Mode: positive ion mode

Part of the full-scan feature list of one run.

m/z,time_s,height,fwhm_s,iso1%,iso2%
111.967,2,1.1e1,3,-,-
186.950,5,2.7e1,5,-,-
107.956,7,1.0e1,3,-,-
115.969,7,6.2e0,3,-,-
111.033,8,1.1e1,6,-,-
118.946,8,1.1e1,6,-,-
193.915,8,8.1e0,2,-,-
140.961,8,5.6e0,4,-,-
157.036,9,5.1e0,5,-,-
195.914,9,6.1e0,4,-,-
236.932,10,8.1e0,4,-,-
158.001,11,9.1e0,3,-,-
130.969,12,4.8e1,16,-,-
163.936,13,6.1e0,7,-,-
275.883,13,5.5e0,5,-,-
156.972,14,8.1e0,3,-,-
111.978,14,7.1e0,3,-,-
118.942,15,1.3e1,3,-,-
304.885,15,5.1e0,3,-,-
159.964,16,8.5e0,6,-,-
179.066,16,7.1e0,5,-,-
141.001,17,7.1e0,4,-,-
195.902,18,6.1e0,5,-,-
115.970,18,6.1e0,5,-,-
114.970,18,1.4e1,3,-,-
139.958,19,8.1e0,7,-,-
156.971,19,6.1e0,3,-,-
100.513,19,5.1e0,4,-,-
186.952,20,2.2e1,8,-,-
163.941,21,7.1e0,4,-,-
158.010,21,5.5e0,4,-,-
210.921,21,5.1e0,5,-,-
146.935,22,6.1e0,6,-,-
115.975,22,6.1e0,8,-,-
217.852,24,5.1e0,5,-,-
111.032,24,8.1e0,4,-,-
182.949,24,5.1e0,5,-,-
135.946,25,1.8e1,4,-,-
117.940,25,2.0e1,10,-,-
145.929,25,2.0e1,6,-,-
130.968,26,3.3e1,6,-,-
142.964,26,1.6e1,5,-,-
281.031,26,5.1e0,4,-,-
143.962,27,1.7e1,5,-,-
281.040,27,6.1e0,5,-,-
163.936,27,7.1e0,5,-,-
159.964,29,9.1e0,6,-,-
112.961,29,7.6e0,7,-,-
297.071,29,7.1e0,4,-,-
142.960,30,1.1e1,7,-,-
281.044,31,1.1e1,3,-,-
102.095,32,1.0e1,10,-,-
128.954,32,4.2e1,10,-,-
155.006,32,8.1e0,3,-,-
145.926,33,2.4e1,4,-,-
115.965,36,5.1e0,6,-,-
195.912,36,6.1e0,3,-,-
143.963,38,1.7e1,8,-,-
142.966,38,1.4e1,5,-,-
182.964,38,1.0e1,3,-,-
102.097,38,7.1e0,5,-,-
100.937,38,6.1e0,2,-,-
113.969,39,4.9e1,5,-,-
139.024,39,9.1e0,6,-,-
130.968,39,3.6e1,11,-,-
146.163,41,4.6e1,5,-,-
610.834,42,4.8e1,4,-,-
754.791,42,3.3e1,4,-,-
133.004,42,2.9e1,4,-,-
112.971,42,2.8e1,5,-,-
105.969,42,1.4e1,3,-,-
564.797,42,1.3e1,4,-,-
536.855,42,1.0e1,3,-,-
106.008,42,8.1e0,3,-,-
525.868,43,5.6e1,3,-,-
100.028,43,4.6e1,4,-,-
496.870,43,4.6e1,3,-,-
133.000,43,3.7e1,4,-,-
105.008,43,3.2e1,4,-,-
298.932,43,3.1e1,4,-,-
674.766,43,2.0e1,3,-,-
501.865,43,1.3e1,2,-,-
218.980,43,1.1e1,4,-,-
266.927,43,7.3e0,4,-,-
115.993,43,3.6e1,3,-,-
123.044,43,2.8e1,4,-,-
151.952,43,1.5e1,3,-,-
226.895,43,1.5e1,3,-,-
127.027,43,1.1e1,3,-,-
231.913,44,5.2e1,5,-,-
203.918,44,1.8e1,3,-,-
216.905,44,1.4e1,3,-,-
1184.465,48,5.1e1,2,-,-
424.914,50,5.2e1,3,-,-
151.049,50,4.8e1,2,-,-
142.947,50,2.2e1,4,-,-
305.120,50,5.1e1,3,-,-
152.033,50,3.2e1,4,-,-
131.057,51,5.1e1,4,-,-
158.918,51,4.4e1,4,-,-
120.068,51,4.9e1,4,-,-
149.063,51,4.0e1,4,-,-
130.970,52,1.4e1,4,-,-
261.032,52,2.9e1,5,-,-
457.079,54,5.3e1,3,-,-
233.053,54,4.5e1,3,-,-
1741.874,56,5.1e1,3,-,-
945.180,56,3.5e1,3,-,-
1741.346,57,4.5e1,3,-,-
491.144,57,3.8e1,3,-,-
870.189,57,3.6e1,3,-,-
696.663,57,4.4e1,3,-,-
293.993,57,2.1e1,4,-,-
1572.354,57,1.9e1,2,-,-
106.054,57,1.8e1,7,-,-
134.045,58,5.4e1,3,-,-
525.627,58,4.5e1,3,-,-
514.093,58,3.1e1,4,-,-
836.053,58,5.3e1,5,-,-
1107.195,58,4.3e1,5,-,-
146.091,58,2.6e1,3,-,-
477.127,58,2.4e1,3,-,-
1169.167,59,4.5e1,3,-,-
1123.173,59,3.7e1,4,-,-
432.996,59,2.8e1,4,-,-
765.113,59,4.4e1,4,-,-
805.105,59,3.7e1,2,-,-
1207.124,59,2.9e1,3,-,-
859.038,60,3.5e1,5,-,-
485.019,61,5.3e1,6,-,-
133.062,61,2.5e1,7,-,-
102.058,61,1.3e1,9,-,-
432.987,62,2.8e1,5,-,-
335.052,62,1.8e1,2,-,-
174.075,64,6.1e0,5,-,-
178.989,65,1.5e1,5,-,-
143.032,65,1.4e1,5,-,-
130.089,65,7.9e0,3,-,-
109.033,65,6.1e0,7,-,-
102.097,65,8.6e0,4,-,-
500.996,66,2.8e1,4,-,-
527.114,66,3.3e1,6,-,-
189.034,66,1.5e1,11,-,-
161.044,66,8.1e0,4,-,-
837.052,66,7.7e0,5,-,-
248.039,67,2.9e1,7,-,-
229.970,67,1.3e1,5,-,-
321.944,67,2.7e1,5,-,-
393.966,67,1.7e1,3,-,-
116.073,67,1.3e1,7,-,-
493.993,67,1.3e1,5,-,-
146.094,67,9.6e0,4,-,-
205.947,68,2.5e1,11,-,-
362.968,68,1.9e1,5,-,-
396.010,69,2.7e1,6,-,-
138.053,69,1.4e1,4,-,-
129.027,70,1.2e1,4,-,-
133.059,70,7.1e0,4,-,-
189.949,70,7.1e0,3,-,-
101.042,70,6.9e0,5,-,-
332.941,70,7.7e0,4,-,-
171.026,71,5.1e0,5,-,-
325.024,71,3.1e1,4,-,-
738.091,71,8.1e0,5,-,-
377.973,71,5.1e0,3,-,-
382.057,72,3.3e1,3,-,-
305.985,72,1.8e1,6,-,-
396.018,72,2.9e1,5,-,-
111.025,72,9.1e0,4,-,-
102.094,72,6.0e0,6,-,-
143.036,73,1.0e1,3,-,-
319.961,73,5.9e0,4,-,-
110.015,73,5.3e0,7,-,-
128.955,74,2.1e1,5,-,-
114.972,74,1.1e1,3,-,-
837.075,74,6.1e0,8,-,-
127.039,75,1.9e1,6,-,-
229.022,75,1.3e1,3,-,-
193.910,75,7.5e0,4,-,-
259.952,75,1.8e1,3,-,-
514.084,75,1.1e1,3,-,-
298.917,76,7.1e0,3,-,-
102.058,76,6.1e0,4,-,-
275.982,76,3.9e1,7,-,-
367.081,76,2.1e1,4,-,-
117.935,76,5.1e0,11,-,-
145.052,77,7.1e0,5,-,-
460.176,77,5.7e1,4,-,-
129.015,77,7.0e0,6,-,-
143.971,78,8.1e0,5,-,-
137.064,78,8.1e0,4,-,-
115.045,79,2.1e1,5,-,-
101.028,79,1.3e1,6,-,-
281.044,79,8.1e0,3,-,-
277.025,79,2.9e1,4,-,-
370.030,79,2.1e1,3,-,-
147.073,79,1.8e1,5,-,-
364.040,80,4.8e1,4,-,-
102.094,80,1.0e1,3,-,-
161.090,80,4.8e1,4,-,-
124.041,80,2.9e1,3,-,-
116.077,81,8.1e0,5,-,-
175.108,81,1.4e1,3,-,-
152.060,81,1.3e1,5,-,-
130.969,82,2.6e1,11,-,-
128.955,83,2.9e1,4,-,-
102.058,83,1.3e1,7,-,-
308.067,83,7.1e0,5,-,-
285.940,84,8.1e0,5,-,-
320.977,84,5.5e0,4,-,-
111.034,84,5.2e0,3,-,-
117.936,84,9.7e0,5,-,-
189.042,85,1.5e1,5,-,-
349.040,85,7.1e0,3,-,-
139.971,85,5.1e0,5,-,-
348.058,86,4.3e1,4,-,-
104.059,87,2.6e1,4,-,-
113.970,88,2.5e1,5,-,-
329.913,88,1.3e1,4,-,-
137.048,89,3.1e1,4,-,-
450.951,89,5.4e1,3,-,-
222.056,89,4.9e1,3,-,-
247.114,90,4.9e1,3,-,-
673.133,90,3.7e1,4,-,-
148.060,90,1.9e1,3,-,-
130.048,90,3.1e1,2,-,-
111.012,91,5.4e1,4,-,-
157.015,91,5.2e1,3,-,-
338.068,91,3.0e1,5,-,-
287.968,91,2.6e1,4,-,-
420.981,91,1.6e1,5,-,-
282.108,91,1.1e1,4,-,-
155.961,91,5.1e0,4,-,-
343.886,92,8.1e0,4,-,-
305.949,92,5.1e0,5,-,-
147.075,93,1.4e1,10,-,-
125.024,93,1.1e1,4,-,-
277.018,93,8.1e0,4,-,-
346.107,94,2.5e1,3,-,-
143.956,94,1.5e1,6,-,-
112.016,94,8.1e0,4,-,-
104.110,94,1.7e1,4,-,-
113.968,95,2.7e1,9,-,-
365.092,96,3.8e1,5,-,-
130.970,96,2.7e1,10,-,-
170.074,97,1.9e1,4,-,-
186.951,98,1.1e1,4,-,-
184.977,98,9.1e0,5,-,-
120.073,98,5.1e0,7,-,-
142.972,98,5.1e0,3,-,-
148.056,99,8.1e0,5,-,-
143.961,100,1.2e1,4,-,-
157.996,100,7.1e0,3,-,-
102.098,101,1.0e1,6,-,-
114.973,101,9.1e0,10,-,-
322.570,101,1.4e1,4,-,-
141.960,102,5.5e1,12,-,-
104.112,102,1.4e1,4,-,-
323.063,102,5.1e0,4,-,-
128.956,102,2.8e1,13,-,-
643.102,103,1.7e1,5,-,-
121.068,103,1.4e1,4,-,-
275.977,103,1.4e1,10,-,-
385.058,105,7.1e0,6,-,-
158.961,105,4.5e1,15,-,-
182.077,105,1.5e1,6,-,-
135.949,105,1.0e1,8,-,-
365.086,106,2.1e1,4,-,-
130.971,107,3.1e1,5,-,-
148.063,107,1.0e1,2,-,-
141.962,108,5.0e1,11,-,-
128.953,108,2.9e1,8,-,-
145.937,108,2.1e1,7,-,-
100.942,108,6.8e0,2,-,-
118.085,109,6.1e0,3,-,-
323.065,110,4.2e1,3,-,-
172.063,110,1.2e1,4,-,-
360.132,110,5.1e0,4,-,-
143.041,110,5.1e0,5,-,-
343.979,112,2.7e1,2,-,-
104.111,113,7.8e0,4,-,-
116.071,113,6.1e0,4,-,-
644.141,113,9.1e0,4,-,-
230.147,113,9.1e0,5,-,-
666.024,114,4.1e1,3,55,-
538.080,114,3.6e1,4,-,-
119.050,114,2.8e1,3,-,-
129.035,114,7.2e0,7,-,-
113.968,114,3.8e1,14,-,-
213.973,114,2.1e1,2,-,-
115.971,114,7.1e0,8,-,-
189.953,115,4.1e1,3,-,-
152.056,115,3.6e1,3,-,-
199.948,115,9.8e0,5,-,-
259.034,115,4.3e1,4,-,-
291.089,115,3.4e1,5,-,-
114.970,115,8.1e0,5,-,-
170.042,117,5.1e1,4,-,-
102.093,117,7.0e0,4,-,-
130.967,117,3.3e1,4,-,-
114.975,118,1.2e1,7,-,-
104.111,118,5.1e0,5,-,-
145.929,119,1.1e1,4,-,-
111.026,120,1.1e1,7,-,-
484.075,120,9.1e0,4,-,-
141.958,121,4.6e1,6,-,-
241.150,121,3.0e1,4,-,-
229.151,121,2.9e1,3,-,-
128.957,121,2.9e1,4,-,-
112.957,122,5.8e0,5,-,-
322.072,122,1.4e1,5,-,-
139.022,122,1.3e1,3,-,-
175.118,122,5.1e0,6,-,-
184.971,122,5.1e0,4,-,-
378.011,123,5.1e0,3,-,-
116.073,123,2.5e1,3,-,-
366.111,123,5.1e0,2,-,-
478.172,124,6.2e0,2,-,-
114.970,125,9.1e0,5,-,-
138.051,125,7.8e0,3,-,-
241.147,126,2.0e1,5,-,-
253.102,126,6.1e0,5,-,-
281.034,126,5.1e0,5,-,-
143.960,126,9.3e0,3,-,-
322.065,126,9.1e0,4,-,-
210.928,126,5.1e0,3,-,-
113.971,127,4.0e1,5,-,-
128.953,127,3.2e1,12,-,-
102.098,127,7.3e0,6,-,-
229.146,127,2.8e1,7,-,-
141.960,128,5.0e1,22,-,-
153.022,128,1.0e1,2,-,-
288.202,128,5.1e0,4,-,-
811.169,129,5.1e0,4,-,-
112.018,129,5.1e0,6,-,-
117.936,129,7.8e0,10,-,-
210.914,129,7.1e0,3,-,-
230.148,130,1.5e1,5,-,-
145.929,131,1.5e1,6,-,-
123.050,131,1.0e1,3,-,-
361.131,131,5.1e0,4,-,-
171.992,132,6.1e0,6,-,-
203.075,133,4.6e1,5,-,-
175.085,133,3.4e1,3,-,-
143.960,133,8.1e0,5,-,-
102.023,133,5.1e0,4,-,-
186.950,134,1.5e1,7,-,-
202.945,134,7.9e0,3,-,-
150.056,135,6.1e0,4,-,-
130.053,136,9.1e0,3,-,-
355.996,139,1.8e1,2,-,-
169.980,140,7.1e0,4,-,-
128.956,140,4.5e1,13,-,-
102.033,141,5.1e0,4,-,-
111.993,141,7.4e0,6,-,-
111.024,142,2.1e1,5,-,-
283.112,142,2.5e1,5,-,-
100.513,142,8.1e0,5,-,-
268.096,142,8.1e0,4,-,-
275.109,144,5.3e0,4,-,-
281.041,144,5.1e0,3,-,-
158.006,145,1.3e1,9,-,-
111.988,145,1.1e1,6,-,-
130.050,145,7.4e0,5,-,-
128.956,146,3.8e1,6,-,-
113.967,148,5.6e1,31,-,-
100.510,148,7.1e0,6,-,-
102.017,148,5.1e0,3,-,-
102.096,149,9.1e0,4,-,-
139.963,149,7.1e0,4,-,-
130.973,149,4.1e1,5,-,-
179.050,149,8.3e0,4,-,-
145.929,150,1.1e1,4,-,-
215.126,150,8.1e0,5,-,-
417.193,150,6.1e0,2,-,-
117.940,151,6.7e0,4,-,-
112.965,153,1.1e1,4,-,-
114.075,153,5.1e0,5,-,-
122.099,154,5.1e0,3,-,-
156.964,156,8.9e0,11,-,-
117.936,156,5.1e0,6,-,-
157.036,157,5.1e0,4,-,-
112.961,157,1.2e1,4,-,-
114.972,157,8.1e0,5,-,-
186.958,158,2.3e1,4,-,-
111.990,158,1.0e1,5,-,-
100.512,158,5.1e0,7,-,-
195.119,160,1.4e1,2,-,-
114.987,160,5.1e0,2,-,-
171.075,161,1.2e1,6,-,-
111.026,161,2.2e1,7,-,-
145.930,162,1.5e1,14,-,-
130.010,162,5.3e0,4,-,-
128.952,163,3.5e1,3,-,-
242.096,163,3.3e1,4,-,-
111.979,163,8.1e0,5,-,-
404.118,164,4.7e1,5,-,-
101.050,164,7.1e0,10,-,-
158.081,165,7.1e0,3,-,-
139.027,165,1.3e1,4,-,-
